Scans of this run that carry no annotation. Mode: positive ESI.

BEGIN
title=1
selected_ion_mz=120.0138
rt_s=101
M/Z	abundance
120.010	100
109.038	32
105.015	22
END

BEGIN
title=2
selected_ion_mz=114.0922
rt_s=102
M/Z	abundance
114.092	100
83.047	7
END

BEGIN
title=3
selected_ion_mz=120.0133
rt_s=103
M/Z	abundance
120.011	100
84.960	42
109.047	38
78.984	32
END

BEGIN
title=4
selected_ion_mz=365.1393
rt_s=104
M/Z	abundance
183.103	100
335.414	83
357.226	83
271.058	80
111.080	79
129.059	79
167.071	77
231.073	76
309.086	72
246.215	70
281.117	63
321.110	63
322.867	63
237.043	61
301.139	59
297.029	56
342.180	54
344.185	54
192.121	52
322.024	52
241.087	48
337.206	48
257.244	45
275.074	45
265.004	41
322.893	39
363.182	35
181.082	31
END

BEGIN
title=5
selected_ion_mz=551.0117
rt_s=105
M/Z	abundance
527.997	100
296.981	69
526.993	68
223.092	62
238.950	58
527.503	55
175.014	53
345.990	53
499.006	50
417.022	49
119.954	48
339.941	48
115.957	47
487.075	46
503.082	40
359.132	39
307.073	39
321.931	39
211.028	38
454.940	38
316.891	36
370.110	36
470.981	36
186.954	35
331.964	35
404.878	35
366.135	32
373.845	32
END

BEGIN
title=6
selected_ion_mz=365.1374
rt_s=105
M/Z	abundance
329.102	100
207.063	94
247.122	92
279.016	92
300.159	84
307.112	84
247.081	81
342.183	80
239.036	78
249.946	73
293.899	70
311.171	67
301.135	66
127.073	64
228.084	62
324.009	61
183.110	59
205.089	58
296.916	58
363.224	53
321.111	47
307.147	44
194.082	34
245.105	30
END

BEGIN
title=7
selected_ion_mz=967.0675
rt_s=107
M/Z	abundance
922.010	100
413.955	26
808.003	25
408.016	24
776.622	24
487.452	23
417.042	22
679.049	21
735.383	20
565.979	19
677.978	19
262.996	19
184.040	18
905.580	18
250.916	18
255.120	17
745.059	17
726.001	17
922.125	17
951.472	16
427.133	16
311.065	15
923.028	15
927.530	15
791.977	15
477.159	14
944.909	14
675.910	13
END

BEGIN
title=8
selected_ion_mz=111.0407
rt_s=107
M/Z	abundance
111.045	100
88.023	88
101.008	76
97.031	55
99.032	50
99.010	45
89.940	24
END

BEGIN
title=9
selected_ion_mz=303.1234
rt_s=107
M/Z	abundance
137.060	100
156.088	51
285.051	50
225.103	46
287.054	45
113.107	44
143.100	42
146.980	42
245.900	40
286.279	40
198.993	38
240.062	37
174.880	36
224.098	36
141.055	35
245.070	34
281.064	34
267.117	33
287.017	32
263.012	29
159.018	29
191.094	25
274.120	25
139.006	23
223.173	18
245.027	17
286.118	11
215.054	9
END

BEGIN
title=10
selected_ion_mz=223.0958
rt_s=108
M/Z	abundance
223.096	100
141.956	34
182.978	33
198.962	26
160.972	22
97.968	21
135.115	20
191.127	18
99.081	18
210.089	17
165.058	17
183.102	16
178.077	16
202.132	15
157.971	14
181.083	14
183.026	14
154.991	13
189.069	13
143.994	11
159.966	10
173.124	8
219.153	6
207.140	6
142.097	4
END

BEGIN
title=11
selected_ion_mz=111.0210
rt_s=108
M/Z	abundance
96.012	100
91.044	75
102.031	73
100.032	65
88.022	55
101.076	24
END

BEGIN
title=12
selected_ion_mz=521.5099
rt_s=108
M/Z	abundance
498.492	100
218.924	60
509.984	48
268.052	43
155.031	41
246.016	39
299.149	39
95.009	38
257.062	38
150.063	37
508.018	37
297.939	36
417.847	36
320.041	34
301.159	32
286.967	31
350.040	30
354.909	30
398.468	30
489.489	30
507.491	30
366.139	30
408.012	29
381.005	26
254.053	21
475.114	21
498.366	21
223.095	20
END

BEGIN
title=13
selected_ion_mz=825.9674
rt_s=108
M/Z	abundance
825.965	100
497.021	48
545.838	44
675.998	43
296.868	41
185.081	41
700.137	41
713.608	39
731.287	37
581.938	36
245.895	35
387.379	33
595.315	33
566.820	31
239.141	30
447.917	30
247.883	30
752.263	30
234.909	29
661.833	28
271.989	27
426.779	27
333.056	26
386.831	25
693.950	24
590.430	23
575.954	22
586.910	21
END

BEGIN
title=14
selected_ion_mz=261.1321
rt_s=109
M/Z	abundance
261.133	100
251.278	21
207.034	18
172.983	17
201.078	17
210.127	17
183.102	16
196.106	16
125.091	15
199.063	15
244.131	14
248.046	14
192.939	14
233.007	13
182.128	13
221.085	13
201.118	12
184.032	12
242.030	11
183.067	11
232.075	11
227.121	10
224.045	10
244.078	10
242.104	8
230.157	6
243.028	6
241.139	5
END

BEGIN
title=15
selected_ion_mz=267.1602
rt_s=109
M/Z	abundance
267.158	100
249.150	35
223.095	33
223.075	31
124.993	29
231.136	29
151.072	28
225.107	28
213.028	27
219.056	27
149.097	26
205.003	26
215.121	26
228.987	26
209.101	24
98.984	21
265.247	20
228.015	19
216.973	18
198.923	17
238.913	17
215.203	7
265.280	5
255.040	4
251.032	4
END

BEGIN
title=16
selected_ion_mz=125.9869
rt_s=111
M/Z	abundance
84.962	100
115.028	59
81.072	39
END

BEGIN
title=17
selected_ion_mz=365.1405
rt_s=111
M/Z	abundance
365.137	100
278.075	55
303.128	50
199.032	47
232.087	43
253.121	42
306.143	40
185.111	40
325.038	39
213.077	38
300.921	38
192.069	37
253.149	37
149.029	36
363.247	36
257.043	34
246.069	34
326.123	33
301.153	31
297.929	29
321.125	29
155.182	29
313.105	29
243.084	28
343.178	27
363.201	26
183.094	25
211.847	24
END

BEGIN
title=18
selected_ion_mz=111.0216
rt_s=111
M/Z	abundance
88.021	100
100.010	77
99.016	58
77.997	55
96.011	51
79.018	50
97.032	47
90.008	44
100.036	37
109.024	36
101.006	30
102.033	16
91.110	13
100.100	8
END

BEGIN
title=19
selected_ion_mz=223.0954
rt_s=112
M/Z	abundance
223.095	100
97.973	23
204.092	21
180.988	20
159.967	19
181.921	18
182.981	17
123.040	17
155.066	17
220.059	17
213.094	16
189.118	16
180.940	16
183.013	15
217.119	14
200.965	14
216.973	14
181.034	14
210.078	12
179.031	12
212.076	12
183.099	11
207.054	11
128.994	10
148.064	10
142.957	10
160.029	8
199.974	4
END

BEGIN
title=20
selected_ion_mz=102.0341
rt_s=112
M/Z	abundance
88.024	100
100.032	89
79.018	85
82.021	35
97.028	23
84.961	21
79.080	9
90.943	7
91.004	6
87.907	5
END

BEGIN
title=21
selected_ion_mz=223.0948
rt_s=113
M/Z	abundance
223.095	100
198.959	23
130.019	17
162.120	17
153.047	16
205.043	15
94.073	15
201.047	14
210.081	14
211.054	14
181.072	14
183.096	14
185.049	13
204.088	13
145.059	13
175.143	13
159.984	13
195.054	13
159.966	13
179.114	12
177.172	12
216.982	12
207.134	11
181.924	11
165.053	11
170.965	10
205.091	9
141.964	8
END

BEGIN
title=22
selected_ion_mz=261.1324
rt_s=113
M/Z	abundance
261.132	100
216.976	15
250.037	14
189.129	13
188.074	12
207.133	12
175.985	11
194.962	11
109.099	10
152.076	9
161.999	9
191.066	9
200.929	9
160.006	8
176.947	8
221.071	8
235.047	8
245.130	7
225.056	6
138.076	1
END

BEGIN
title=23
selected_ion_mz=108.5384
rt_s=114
M/Z	abundance
88.023	100
87.007	91
87.958	75
98.075	61
97.026	22
END

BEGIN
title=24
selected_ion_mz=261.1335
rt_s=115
M/Z	abundance
261.132	100
207.137	10
123.075	9
213.999	9
197.021	9
147.084	8
249.050	8
151.057	8
234.044	8
118.949	8
244.056	8
157.020	8
169.084	8
193.027	8
212.053	8
181.058	8
162.006	7
219.905	7
86.099	6
243.144	6
108.049	6
86.064	6
225.056	6
198.062	6
199.136	6
213.970	6
243.115	6
243.165	6
END

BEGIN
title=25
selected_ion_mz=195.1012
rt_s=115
M/Z	abundance
184.064	100
126.119	99
192.097	94
178.119	90
116.043	78
139.042	74
153.089	71
123.084	69
149.103	69
179.063	67
127.846	64
148.978	56
150.056	46
121.063	40
133.922	24
END

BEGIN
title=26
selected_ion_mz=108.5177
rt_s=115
M/Z	abundance
98.514	100
97.515	52
98.016	50
89.506	45
108.519	38
84.389	5
END

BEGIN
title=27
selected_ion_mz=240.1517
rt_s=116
M/Z	abundance
89.057	100
183.094	79
174.052	74
195.123	72
237.151	67
132.045	66
228.090	66
109.101	61
137.026	58
221.090	56
163.082	54
133.085	52
151.148	48
234.989	48
83.019	47
137.129	45
181.083	45
103.052	43
205.131	43
209.069	43
91.061	42
198.967	40
240.148	40
118.082	38
223.051	36
101.002	33
111.047	33
210.970	32
END

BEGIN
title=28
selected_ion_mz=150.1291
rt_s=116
M/Z	abundance
150.128	100
132.004	12
98.004	6
121.046	6
110.009	6
138.040	5
122.020	5
135.105	5
89.946	4
END

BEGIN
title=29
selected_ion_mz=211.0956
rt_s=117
M/Z	abundance
211.095	100
167.069	47
198.987	44
102.972	42
138.133	42
205.979	38
111.120	36
149.058	36
201.047	36
167.022	34
153.048	34
181.085	34
105.036	33
156.103	33
107.882	32
170.118	32
195.070	32
106.040	31
193.894	31
195.168	29
186.962	27
133.085	26
124.073	25
169.128	25
188.970	25
101.038	23
167.040	21
177.994	4
END

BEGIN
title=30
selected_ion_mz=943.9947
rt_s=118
M/Z	abundance
943.990	100
570.517	24
511.050	22
527.915	21
665.900	21
91.055	21
225.919	20
732.165	20
233.889	17
392.086	16
935.110	14
384.697	14
820.947	14
534.088	13
526.946	13
571.036	13
889.221	13
460.890	12
273.093	12
500.078	12
701.164	11
851.024	11
661.091	11
924.012	11
565.954	11
851.297	11
466.302	10
671.215	10
END

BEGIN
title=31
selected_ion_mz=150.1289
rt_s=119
M/Z	abundance
150.128	100
132.004	11
116.973	5
138.053	4
135.102	4
134.060	4
103.059	3
126.963	3
118.008	3
142.057	3
148.032	3
110.013	3
94.049	3
119.090	3
128.017	2
146.027	2
131.974	1
END

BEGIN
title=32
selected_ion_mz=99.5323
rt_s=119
M/Z	abundance
82.014	100
87.883	34
END

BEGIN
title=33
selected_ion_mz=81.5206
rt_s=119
M/Z	abundance
79.015	100
END

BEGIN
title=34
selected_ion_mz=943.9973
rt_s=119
M/Z	abundance
943.984	100
683.611	36
482.579	34
227.970	34
356.898	33
456.891	32
548.031	28
766.848	28
408.107	27
507.484	27
498.486	26
268.101	25
272.032	25
790.158	25
594.557	24
269.040	24
544.584	24
269.154	23
546.922	21
739.447	21
914.105	21
418.710	20
926.985	18
283.126	17
418.983	17
637.491	17
819.995	17
743.219	17
END

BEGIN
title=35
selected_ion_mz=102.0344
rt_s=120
M/Z	abundance
79.018	100
88.024	93
100.032	55
84.959	30
97.004	25
94.046	25
97.030	23
80.017	20
82.025	20
84.975	19
92.977	11
89.126	10
79.053	4
END

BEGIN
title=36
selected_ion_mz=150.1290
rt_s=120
M/Z	abundance
150.128	100
135.102	9
132.004	7
97.012	5
142.057	5
88.013	5
106.054	5
132.020	5
89.061	4
139.004	4
110.007	4
128.017	4
129.048	4
134.097	4
126.990	4
131.928	3
117.967	3
131.068	3
140.949	3
END

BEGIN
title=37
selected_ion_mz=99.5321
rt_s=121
M/Z	abundance
79.023	100
79.000	78
87.006	70
88.027	64
97.030	56
END

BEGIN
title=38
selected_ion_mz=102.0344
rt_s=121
M/Z	abundance
79.018	100
88.024	94
100.031	67
97.028	42
80.017	25
82.021	20
91.026	18
END

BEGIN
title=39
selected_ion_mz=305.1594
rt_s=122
M/Z	abundance
305.158	100
141.053	19
228.972	18
245.111	18
155.031	17
139.068	17
208.983	16
292.050	16
226.063	15
303.201	15
195.059	15
137.059	15
246.134	15
301.868	14
123.117	14
107.069	13
151.067	13
194.996	13
238.083	13
251.133	13
138.061	13
185.978	12
167.071	12
240.099	12
268.085	12
226.986	12
209.064	11
276.111	11
END

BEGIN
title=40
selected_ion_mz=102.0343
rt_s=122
M/Z	abundance
79.018	100
88.021	75
91.028	25
97.028	25
83.112	9
END

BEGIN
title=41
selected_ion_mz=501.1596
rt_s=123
M/Z	abundance
501.157	100
333.085	31
169.058	30
284.145	27
207.094	26
350.025	24
499.229	24
223.098	24
257.069	24
356.222	24
273.011	24
325.121	23
281.087	22
303.121	22
339.175	22
107.085	21
271.048	21
397.004	21
499.193	21
295.091	19
193.019	19
284.870	18
287.102	18
320.131	18
181.085	17
259.080	17
439.157	17
306.081	16
END

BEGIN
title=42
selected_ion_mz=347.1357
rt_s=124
M/Z	abundance
185.080	100
153.054	18
194.066	14
169.112	12
154.069	12
310.164	12
228.066	11
187.006	11
339.164	11
216.074	11
105.034	10
162.983	10
322.110	10
170.069	10
295.149	10
345.137	10
113.059	10
311.073	10
328.196	10
207.978	9
212.044	9
263.087	9
157.080	9
287.071	9
107.083	9
190.094	9
233.068	9
301.885	9
END

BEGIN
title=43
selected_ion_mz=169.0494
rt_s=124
M/Z	abundance
169.049	100
86.101	39
165.137	34
111.078	32
135.035	30
97.061	29
145.038	28
146.961	28
125.148	26
151.074	25
159.011	25
154.019	24
159.112	24
141.051	22
142.057	22
85.100	21
109.065	20
123.075	20
153.994	19
109.028	19
113.959	19
121.066	18
149.065	18
164.044	17
END

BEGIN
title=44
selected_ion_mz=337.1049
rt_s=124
M/Z	abundance
337.105	100
335.199	35
227.058	30
296.080	30
192.066	28
285.106	28
164.933	28
225.116	27
95.048	26
271.763	26
268.072	25
319.053	25
223.092	24
230.079	24
212.267	23
259.144	22
188.099	22
204.978	22
169.048	21
225.154	21
181.082	21
279.086	20
333.224	17
295.871	17
226.087	16
181.056	15
206.128	13
317.090	8
END

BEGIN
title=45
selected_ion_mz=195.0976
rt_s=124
M/Z	abundance
151.040	100
94.063	98
164.047	91
148.976	89
174.023	86
138.065	85
168.071	80
99.075	72
143.983	68
155.073	65
172.052	65
163.034	63
180.109	49
158.094	48
172.951	46
172.206	40
173.019	40
177.050	38
171.950	35
140.013	23
136.073	18
END

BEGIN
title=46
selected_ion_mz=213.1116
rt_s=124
M/Z	abundance
213.109	100
195.101	54
183.032	53
203.059	42
188.069	36
154.059	35
203.093	35
197.116	31
169.086	30
124.995	29
135.079	28
82.027	27
99.991	27
187.011	27
149.005	26
167.010	26
121.120	25
143.997	24
183.919	23
149.029	23
107.050	22
141.979	21
112.083	21
95.097	20
170.116	20
125.986	19
153.052	19
196.103	17
END

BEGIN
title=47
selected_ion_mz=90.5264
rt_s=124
M/Z	abundance
88.023	100
81.496	59
90.525	53
79.017	46
89.023	39
79.569	19
79.517	18
88.492	4
END

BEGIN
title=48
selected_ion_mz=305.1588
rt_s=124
M/Z	abundance
305.158	100
219.024	10
114.055	9
259.064	9
179.082	9
137.061	8
287.172	8
138.011	8
289.125	8
163.075	8
157.082	7
167.074	7
213.112	7
285.277	7
214.089	7
275.024	7
185.054	7
229.038	7
141.053	7
138.063	7
265.095	7
156.061	6
121.096	6
257.056	6
209.078	6
225.961	6
261.022	6
119.090	6
END

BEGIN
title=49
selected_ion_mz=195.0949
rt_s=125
M/Z	abundance
195.091	100
138.068	48
115.074	29
155.051	27
162.072	27
169.029	27
177.098	27
140.996	26
146.029	26
180.034	26
169.138	25
154.971	21
136.072	21
158.963	16
177.053	14
126.972	12
102.051	10
127.931	7
113.960	6
129.999	6
113.939	5
END

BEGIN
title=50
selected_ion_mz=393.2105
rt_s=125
M/Z	abundance
393.206	100
149.026	16
347.186	15
377.096	14
307.133	13
223.093	13
114.060	12
189.044	12
233.074	11
332.047	11
238.114	10
265.050	10
303.093	10
290.972	10
370.191	10
351.084	10
352.196	10
163.075	9
199.099	9
313.690	9
99.047	9
349.192	9
210.032	9
163.042	9
199.080	9
225.056	9
235.065	9
235.089	9
END

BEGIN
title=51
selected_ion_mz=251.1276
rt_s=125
M/Z	abundance
85.098	100
211.092	94
130.085	90
99.985	84
173.055	83
117.998	81
129.084	80
209.948	72
206.113	71
203.011	67
207.140	67
191.022	65
215.931	62
217.043	62
167.916	59
115.964	55
217.099	54
239.052	52
209.121	43
233.077	43
192.072	42
END

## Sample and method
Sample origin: Homo sapiens
Acquired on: maXis
Material: phone surface swab
Extract: ethanol-water (1:1)
Time: 4 months after first collection (Time2)
Method: maXis Impact, ESI positive
Project: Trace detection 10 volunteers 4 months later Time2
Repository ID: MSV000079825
